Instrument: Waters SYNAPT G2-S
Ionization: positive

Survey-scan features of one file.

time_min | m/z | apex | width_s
0.38 | 97.969 | 1.5e4 | 8
0.38 | 288.289 | 1.5e4 | 7
0.38 | 415.211 | 1.3e4 | 7
0.38 | 98.962 | 9.9e3 | 10
0.38 | 96.961 | 8.7e3 | 12
0.38 | 122.964 | 8.6e3 | 10
0.38 | 316.320 | 8.4e3 | 7
0.38 | 231.113 | 8.1e3 | 7
0.38 | 352.193 | 7.6e3 | 7
0.38 | 139.988 | 6.1e3 | 9
0.38 | 119.086 | 5.9e3 | 8
0.38 | 141.959 | 5.1e3 | 9
0.38 | 202.873 | 4.6e3 | 6
0.38 | 137.988 | 4.4e3 | 10
0.38 | 100.957 | 4.0e3 | 10
0.38 | 131.930 | 3.4e3 | 9
0.38 | 218.867 | 3.4e3 | 7
0.38 | 141.091 | 2.8e3 | 7
0.38 | 106.029 | 2.7e3 | 5
0.38 | 121.028 | 2.7e3 | 7
0.38 | 460.270 | 2.6e3 | 8
0.38 | 278.834 | 2.4e3 | 7
0.38 | 337.181 | 2.4e3 | 8
0.38 | 240.885 | 2.4e3 | 10
0.38 | 167.994 | 2.3e3 | 5
0.38 | 254.856 | 2.1e3 | 6
0.38 | 516.241 | 2.0e3 | 9
0.38 | 256.854 | 2.0e3 | 8
0.38 | 358.979 | 1.9e3 | 5
0.38 | 154.990 | 1.8e3 | 8
0.38 | 193.930 | 1.8e3 | 13
0.38 | 150.914 | 1.7e3 | 10
0.38 | 565.358 | 1.6e3 | 13
0.38 | 282.279 | 1.6e3 | 9
0.38 | 142.097 | 1.6e3 | 6
0.38 | 213.102 | 1.6e3 | 6
0.38 | 185.139 | 1.5e3 | 10
0.38 | 217.860 | 1.4e3 | 13
0.38 | 188.905 | 1.4e3 | 10
0.38 | 115.980 | 1.3e3 | 10
